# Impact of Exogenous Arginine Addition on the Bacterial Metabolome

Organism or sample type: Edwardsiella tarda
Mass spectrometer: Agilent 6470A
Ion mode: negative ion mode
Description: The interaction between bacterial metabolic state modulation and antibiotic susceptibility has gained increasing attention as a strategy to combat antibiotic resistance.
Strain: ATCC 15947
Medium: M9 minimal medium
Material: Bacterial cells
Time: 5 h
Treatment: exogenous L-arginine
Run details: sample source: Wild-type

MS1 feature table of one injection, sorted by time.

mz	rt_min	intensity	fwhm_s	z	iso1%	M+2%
174.966	1.17	3.5e5	5	-	-	-
116.930	1.20	2.5e6	3	-	-	-
118.926	1.20	1.4e6	9	-	-	-
232.914	1.20	3.7e5	14	-	-	-
179.935	1.21	1.8e6	55	-	-	-
208.931	1.21	4.0e5	30	-	-	-
112.988	1.21	3.7e5	11	-	-	-
375.843	1.22	2.4e6	6	-	-	-
176.961	1.22	1.9e6	5	-	-	-
310.931	1.22	1.5e6	4	-	-	-
377.843	1.22	1.0e6	7	-	-	-
204.956	1.22	9.4e5	5	-	-	-
262.911	1.22	8.4e5	7	-	-	-
427.857	1.22	4.8e5	4	-	-	-
297.900	1.22	4.4e5	5	-	-	-
187.888	1.22	4.3e5	126	-	-	-
456.861	1.22	3.7e5	6	-	-	-
420.841	1.23	2.5e6	7	-	-	-
303.913	1.23	2.5e6	6	-	-	-
371.901	1.23	2.3e6	4	-	-	-
394.890	1.23	2.1e6	3	-	-	-
275.918	1.23	1.9e6	6	-	-	-
443.830	1.23	1.5e6	4	-	-	-
316.947	1.23	1.4e6	3	-	-	-
142.995	1.23	1.3e6	5	-	-	-
299.919	1.23	1.2e6	6	-	-	-
329.838	1.23	1.0e6	7	-	-	-
416.846	1.23	9.7e5	7	1	23	37
488.828	1.23	9.1e5	4	-	-	-
113.988	1.23	8.4e5	5	-	-	-
378.918	1.23	7.6e5	4	-	-	-
173.006	1.23	7.6e5	5	-	-	-
396.891	1.23	7.5e5	4	-	-	-
439.888	1.23	7.0e5	3	-	-	-
445.831	1.23	6.6e5	4	-	-	-
358.841	1.23	6.0e5	6	-	-	-
264.934	1.23	5.9e5	3	-	-	-
330.899	1.23	5.8e5	4	-	-	-
252.903	1.23	5.6e5	4	-	-	-
424.818	1.23	5.6e5	8	-	-	-
343.906	1.23	5.3e5	4	-	-	-
375.877	1.23	5.2e5	5	-	-	-
387.875	1.23	4.9e5	4	-	-	-
247.923	1.23	4.3e5	6	-	-	-
112.962	1.23	4.2e5	6	-	-	-
316.874	1.23	4.0e5	6	-	-	-
224.913	1.23	4.0e5	2	-	-	-
397.825	1.23	4.0e5	4	-	-	-
511.818	1.23	4.0e5	3	-	-	-
472.833	1.23	4.0e5	4	-	-	-
184.889	1.23	3.9e5	146	-	-	-
379.838	1.23	3.9e5	7	-	-	-
384.935	1.23	3.8e5	2	-	-	-
379.820	1.23	3.7e5	6	-	-	-
384.861	1.23	3.6e5	4	-	-	-
342.877	1.23	3.6e5	3	-	-	-
474.834	1.23	3.6e5	4	-	-	-
238.930	1.23	3.5e5	7	-	-	-
150.982	1.23	3.5e5	7	-	-	-
373.848	1.23	3.4e5	5	-	-	-
367.906	1.23	3.2e5	4	-	-	-
410.864	1.23	3.2e5	2	-	-	-
184.915	1.24	2.2e6	6	-	-	-
206.972	1.24	2.1e6	5	-	-	-
162.892	1.24	1.2e6	244	-	-	-
154.973	1.24	9.0e5	5	-	-	-
241.091	1.24	8.9e5	4	-	-	-
392.846	1.24	5.9e5	7	-	-	-
188.887	1.24	4.7e5	172	-	-	-
114.989	1.24	3.2e5	4	-	-	-
199.899	1.25	2.1e6	18	-	-	-
152.977	1.25	1.1e6	10	-	-	-
174.925	1.25	6.7e5	7	-	-	-
131.081	1.25	6.4e5	4	-	-	-
129.935	1.25	4.8e5	7	-	-	-
235.940	1.25	3.6e5	8	-	-	-
237.894	1.26	1.1e6	5	-	-	-
353.896	1.26	6.8e5	7	-	-	-
420.805	1.26	4.8e5	5	-	-	-
195.906	1.26	4.3e5	16	-	-	-
181.931	1.26	4.3e5	32	-	-	-
223.896	1.26	3.8e5	3	-	-	-
172.022	1.27	4.4e5	3	-	-	-
193.906	1.27	4.2e5	5	-	-	-
207.998	1.27	3.4e5	2	-	-	-
140.011	1.28	2.1e6	5	-	-	-
104.034	1.28	1.1e6	4	-	-	-
232.924	1.28	8.3e5	5	-	-	-
317.880	1.28	5.1e5	5	-	-	-
310.902	1.28	4.1e5	5	-	-	-
172.957	1.29	2.7e6	5	-	-	-
164.956	1.29	1.4e6	7	-	-	-
219.862	1.29	1.2e6	16	-	-	-
218.963	1.29	1.2e6	5	-	-	-
153.867	1.29	7.5e5	29	-	-	-
154.946	1.29	6.6e5	4	-	-	-
191.866	1.29	4.8e5	16	-	-	-
410.811	1.29	4.8e5	17	-	-	-
365.814	1.29	4.8e5	16	-	-	-
292.891	1.29	4.1e5	5	-	-	-
312.965	1.29	3.6e5	3	-	-	-
309.879	1.29	3.3e5	8	-	-	-
241.892	1.30	2.2e6	8	-	-	-
229.874	1.30	1.5e6	12	-	-	-
259.816	1.30	1.2e6	4	-	-	-
267.848	1.30	1.2e6	9	-	-	-
299.826	1.30	9.0e5	11	-	-	-
132.029	1.30	8.9e5	5	-	-	-
104.953	1.30	7.1e5	13	-	-	-
248.887	1.30	5.6e5	14	-	-	-
301.824	1.30	5.6e5	9	-	-	-
152.904	1.30	3.6e5	8	-	-	-
226.900	1.30	3.5e5	16	-	-	-
328.829	1.30	3.3e5	10	-	-	-
275.879	1.31	2.2e6	11	-	-	-
172.867	1.31	2.0e6	8	-	-	-
265.851	1.31	1.9e6	10	-	-	-
102.956	1.31	1.8e6	13	-	-	-
219.845	1.31	1.5e6	6	-	-	-
208.934	1.31	1.1e6	39	-	-	-
174.886	1.31	1.0e6	8	-	-	-
221.842	1.31	9.7e5	7	-	-	-
154.927	1.31	9.5e5	4	-	-	-
136.893	1.31	9.1e5	10	-	-	-
231.863	1.31	9.0e5	5	-	-	-
277.876	1.31	8.7e5	13	-	-	-
186.865	1.31	8.4e5	4	-	-	-
171.005	1.31	6.5e5	5	-	-	-
128.880	1.31	6.0e5	5	-	-	-
231.871	1.31	5.6e5	11	-	-	-
154.897	1.31	5.4e5	4	-	-	-
312.738	1.31	5.1e5	7	-	-	-
126.889	1.31	4.8e5	10	-	-	-
241.793	1.31	4.8e5	4	-	-	-
184.895	1.31	4.7e5	11	-	-	-
221.834	1.31	4.3e5	3	-	-	-
229.012	1.31	4.3e5	4	-	-	-
208.824	1.31	4.2e5	11	-	-	-
142.974	1.31	4.0e5	5	-	-	-
132.945	1.31	4.0e5	4	-	-	-
338.830	1.31	3.8e5	10	-	-	-
265.890	1.31	3.7e5	16	-	-	-
325.861	1.31	3.7e5	13	-	-	-
289.796	1.31	3.7e5	5	-	-	-
334.793	1.31	3.5e5	5	-	-	-
169.833	1.31	3.5e5	7	-	-	-
301.804	1.31	3.2e5	10	-	-	-
291.874	1.31	3.2e5	8	-	-	-
193.815	1.32	2.6e6	5	-	-	-
179.841	1.32	1.8e6	8	-	-	-
124.893	1.32	1.5e6	11	-	-	-
196.894	1.32	1.1e6	8	-	-	-
221.902	1.32	1.1e6	9	-	-	-
128.877	1.32	1.0e6	8	-	-	-
181.837	1.32	9.8e5	8	-	-	-
251.822	1.32	9.6e5	11	-	-	-
196.811	1.32	8.8e5	5	-	-	-
223.901	1.32	8.3e5	17	-	-	-
156.894	1.32	7.6e5	219	-	-	-
287.798	1.32	7.1e5	5	-	-	-
182.899	1.32	6.7e5	11	-	-	-
158.846	1.32	6.5e5	5	-	-	-
332.796	1.32	5.6e5	7	-	-	-
314.735	1.32	5.5e5	7	-	-	-
211.917	1.32	5.4e5	19	-	-	-
203.798	1.32	4.5e5	5	-	-	-
280.825	1.32	4.1e5	8	-	-	-
127.872	1.32	3.8e5	6	-	-	-
123.901	1.32	3.7e5	33	-	-	-
188.866	1.32	3.2e5	2	-	-	-
198.808	1.33	1.2e6	5	-	-	-
215.032	1.33	7.5e5	5	-	-	-
116.904	1.33	7.3e5	20	-	-	-
225.061	1.33	7.0e5	5	-	-	-
200.805	1.33	6.2e5	5	-	-	-
241.757	1.33	4.0e5	4	-	-	-
179.055	1.33	3.5e5	5	-	-	-
253.819	1.33	3.2e5	10	-	-	-
122.893	1.34	2.5e6	11	-	-	-
342.824	1.34	1.8e6	11	-	-	-
174.040	1.34	1.2e6	5	-	-	-
135.029	1.34	9.5e5	45	-	-	-
141.911	1.34	8.7e5	30	-	-	-
110.984	1.34	7.5e5	6	-	-	-
159.878	1.34	6.8e5	10	-	-	-
344.821	1.34	5.3e5	11	-	-	-
346.802	1.34	5.1e5	11	-	-	-
118.931	1.34	5.1e5	11	-	-	-
146.045	1.34	4.2e5	7	-	-	-
165.039	1.34	3.3e5	13	-	-	-
211.830	1.35	1.1e6	7	-	-	-
119.946	1.35	5.4e5	6	-	-	-
323.978	1.35	4.0e5	5	-	-	-
127.002	1.35	3.6e5	35	-	-	-
187.873	1.36	2.4e6	15	-	-	-
203.844	1.36	2.1e6	8	-	-	-
187.860	1.36	2.0e6	7	-	-	-
177.844	1.36	1.6e6	8	-	-	-
118.926	1.36	1.6e6	8	-	-	-
222.829	1.36	1.3e6	5	-	-	-
189.857	1.36	1.3e6	7	-	-	-
224.921	1.36	1.2e6	7	-	-	-
224.826	1.36	1.2e6	5	-	-	-
127.869	1.36	1.1e6	10	-	-	-
161.849	1.36	1.0e6	7	-	-	-
163.846	1.36	9.4e5	7	-	-	-
124.890	1.36	8.6e5	11	-	-	-
213.873	1.36	7.7e5	16	-	-	-
191.945	1.36	7.3e5	7	-	-	-
206.839	1.36	6.9e5	7	-	-	-
208.836	1.36	5.7e5	8	-	-	-
161.856	1.36	5.7e5	10	-	-	-
161.875	1.36	5.3e5	8	-	-	-
226.823	1.36	3.7e5	5	-	-	-
369.843	1.36	3.6e5	6	-	-	-
165.843	1.36	3.5e5	7	-	-	-
252.916	1.37	2.1e6	7	-	-	-
125.872	1.37	1.9e6	10	-	-	-
189.870	1.37	1.6e6	15	-	-	-
129.975	1.37	1.0e6	7	-	-	-
232.858	1.37	9.9e5	7	-	-	-
197.889	1.37	8.6e5	6	-	-	-
242.887	1.37	8.1e5	7	-	-	-
243.899	1.37	7.9e5	4	-	-	-
234.855	1.37	7.3e5	7	-	-	-
214.879	1.37	6.9e5	5	-	-	-
168.006	1.37	4.6e5	5	-	-	-
214.892	1.37	3.9e5	7	-	-	-
146.965	1.38	2.6e6	7	-	-	-
287.746	1.38	7.1e5	4	-	-	-
289.743	1.38	6.4e5	5	-	-	-
196.842	1.40	2.8e6	7	-	-	-
185.021	1.40	2.3e6	5	-	-	-
198.839	1.40	1.7e6	7	-	-	-
318.737	1.40	1.6e6	4	-	-	-
380.714	1.40	1.2e6	4	-	-	-
228.798	1.40	1.1e6	6	-	-	-
297.775	1.40	9.2e5	5	-	-	-
299.772	1.40	6.0e5	5	-	-	-
217.901	1.41	2.2e6	4	-	-	-
235.962	1.41	2.2e6	4	-	-	-
213.016	1.41	2.1e6	5	-	-	-
225.933	1.41	8.5e5	4	-	-	-
189.956	1.41	8.4e5	4	-	-	-
251.881	1.41	6.7e5	3	-	-	-
253.878	1.41	6.3e5	4	-	-	-
380.885	1.41	5.7e5	4	-	-	-
219.898	1.41	4.1e5	4	-	-	-
179.927	1.41	3.9e5	3	-	-	-
211.882	1.41	3.4e5	5	-	-	-
227.930	1.41	3.2e5	3	-	-	-
118.931	1.42	5.7e5	4	-	-	-
303.950	1.42	4.9e5	4	-	-	-
208.061	1.44	5.1e5	5	-	-	-
118.931	1.45	5.0e5	7	-	-	-
209.902	1.47	2.5e6	5	-	-	-
204.966	1.47	2.3e6	5	-	-	-
157.930	1.47	2.2e6	4	-	-	-
269.913	1.47	2.0e6	5	-	-	-
164.904	1.47	2.0e6	5	-	-	-
204.944	1.47	1.7e6	3	-	-	-
245.856	1.47	1.7e6	5	-	-	-
176.933	1.47	1.5e6	5	-	-	-
132.966	1.47	1.4e6	6	-	-	-
287.919	1.47	8.4e5	5	-	-	-
349.867	1.47	8.3e5	4	-	-	-
234.977	1.47	7.9e5	3	-	-	-
206.944	1.47	7.2e5	2	-	-	-
274.859	1.47	6.8e5	26	-	-	-
214.926	1.47	6.5e5	5	-	-	-
259.884	1.47	5.8e5	4	-	-	-
166.901	1.47	5.7e5	5	-	-	-
166.904	1.47	5.7e5	5	-	-	-
178.928	1.47	5.6e5	4	-	-	-
201.940	1.47	5.5e5	2	-	-	-
320.863	1.47	5.5e5	7	-	-	-
190.977	1.47	4.8e5	7	-	-	-
404.846	1.47	4.8e5	8	-	-	-
332.864	1.47	4.7e5	5	-	-	-
134.963	1.47	4.6e5	5	-	-	-
220.939	1.47	4.5e5	5	-	-	-
271.923	1.47	4.5e5	3	-	-	-
159.985	1.47	4.4e5	4	-	-	-
378.869	1.47	4.0e5	2	-	-	-
222.939	1.47	3.9e5	4	-	-	-
171.946	1.47	3.6e5	4	-	-	-
322.863	1.47	3.5e5	10	-	-	-
164.977	1.47	3.5e5	5	-	-	-
339.911	1.47	3.3e5	4	-	-	-
250.949	1.47	3.2e5	3	-	-	-
215.936	1.48	2.4e6	4	-	-	-
201.870	1.48	2.2e6	4	-	-	-
336.858	1.48	2.1e6	5	1	9	-
365.861	1.48	1.1e6	5	-	-	-
217.935	1.48	9.3e5	4	-	-	-
394.864	1.48	9.0e5	3	-	-	-
367.861	1.48	8.2e5	5	-	-	-
175.940	1.48	7.9e5	4	-	-	-
211.899	1.48	7.7e5	5	-	-	-
351.867	1.48	5.0e5	4	-	-	-
191.935	1.48	3.7e5	4	-	-	-
333.894	1.48	3.5e5	4	-	-	-
242.921	1.48	3.3e5	5	-	-	-
334.863	1.48	3.2e5	4	-	-	-
235.940	1.49	3.3e5	12	-	-	-
112.998	1.50	1.2e6	78	-	-	-
542.069	1.50	7.8e5	8	-	-	-
102.018	1.52	1.2e6	4	-	-	-
154.995	1.53	4.4e5	11	-	-	-
277.936	1.53	3.9e5	13	-	-	-
130.943	1.54	2.0e6	16	-	-	-
183.912	1.56	1.0e6	234	-	-	-
181.896	1.56	6.4e5	203	-	-	-
216.853	1.56	6.4e5	48	-	-	-
240.910	1.56	5.3e5	25	-	-	-
211.917	1.57	6.3e5	17	-	-	-
116.932	1.60	1.1e6	2	-	-	-
116.922	1.60	6.9e5	38	-	-	-
116.935	1.60	3.2e5	21	-	-	-
145.930	1.61	1.2e6	155	1	12	-
118.925	1.62	2.1e6	182	-	-	-
189.869	1.62	9.7e5	15	-	-	-
233.855	1.62	4.0e5	51	-	-	-
195.029	1.62	3.8e5	14	-	-	-
257.913	1.63	1.8e6	237	-	-	-
136.891	1.63	1.1e6	17	-	-	-
311.833	1.63	6.9e5	105	-	-	-
174.925	1.63	6.6e5	14	-	-	-
113.925	1.63	6.4e5	22	-	-	-
262.851	1.63	5.1e5	99	-	-	-
135.894	1.63	4.1e5	25	-	-	-
100.925	1.63	3.7e5	27	-	-	-
165.893	1.64	9.9e5	16	-	-	-
219.862	1.64	6.0e5	16	-	-	-
150.041	1.64	4.1e5	10	-	-	-
133.922	1.64	3.3e5	25	-	-	-
163.896	1.65	2.9e6	16	-	-	-
304.947	1.65	9.8e5	10	-	-	-
129.935	1.65	4.5e5	14	-	-	-
132.922	1.66	2.8e6	25	-	-	-
187.873	1.66	1.3e6	14	-	-	-
145.922	1.66	7.0e5	14	-	-	-
208.931	1.66	3.7e5	41	-	-	-
100.932	1.67	2.3e6	22	-	-	-
117.918	1.68	4.0e5	20	-	-	-
116.932	1.73	8.9e5	9	-	-	-
424.818	1.74	6.0e5	101	-	-	-
175.024	1.75	3.3e5	11	-	-	-
265.889	1.76	1.3e6	10	-	-	-
111.019	1.76	5.7e5	309	-	-	-
235.995	1.76	3.3e5	31	-	-	-
279.905	1.76	3.2e5	7	-	-	-
283.855	1.77	3.0e6	11	-	-	-
285.852	1.77	1.9e6	11	-	-	-
255.861	1.77	1.3e6	10	-	-	-
257.857	1.77	1.2e6	12	-	-	-
361.872	1.77	8.7e5	6	-	-	-
353.895	1.77	7.8e5	139	-	-	-
212.881	1.77	6.7e5	9	-	-	-
394.889	1.77	5.4e5	5	-	-	-
377.843	1.77	4.5e5	39	-	-	-
343.867	1.77	4.0e5	12	-	-	-
347.892	1.77	4.0e5	5	-	-	-
238.858	1.77	3.9e5	10	-	-	-
275.918	1.78	2.0e6	14	-	-	-
333.877	1.78	2.0e6	5	-	-	-
351.843	1.78	1.7e6	6	-	-	-
293.884	1.78	1.1e6	9	-	-	-
353.840	1.78	1.1e6	6	-	-	-
197.962	1.78	1.0e6	7	-	-	-
411.893	1.78	1.0e6	4	-	-	-
329.838	1.78	8.5e5	75	-	-	-
371.900	1.78	8.1e5	32	-	-	-
152.977	1.78	7.4e5	185	-	-	-
429.859	1.78	6.5e5	4	-	-	-
335.873	1.78	6.4e5	5	-	-	-
326.903	1.78	6.1e5	10	-	-	-
382.939	1.78	6.1e5	4	-	-	-
235.933	1.78	5.9e5	5	-	-	-
367.906	1.78	5.3e5	6	-	-	-
267.886	1.78	5.2e5	8	-	-	-
316.874	1.78	5.0e5	6	-	-	-
411.854	1.78	3.7e5	5	-	-	-
439.888	1.78	3.5e5	5	-	-	-
303.913	1.79	2.0e6	28	-	-	-
158.990	1.79	1.5e6	10	-	-	-
112.626	1.79	1.4e6	5	-	-	-
210.883	1.79	1.1e6	8	-	-	-
384.935	1.79	9.3e5	5	-	-	-
343.905	1.79	9.2e5	6	-	-	-
154.973	1.79	8.1e5	8	-	-	-
396.890	1.79	5.8e5	5	-	-	-
392.846	1.79	4.7e5	28	-	-	-
295.881	1.79	3.8e5	8	-	-	-
328.903	1.79	3.6e5	20	-	-	-
339.911	1.79	3.4e5	3	-	-	-
335.835	1.80	3.6e5	10	-	-	-
286.908	1.80	3.6e5	173	-	-	-
520.910	1.80	3.5e5	4	-	-	-
207.936	1.80	3.5e5	10	-	-	-
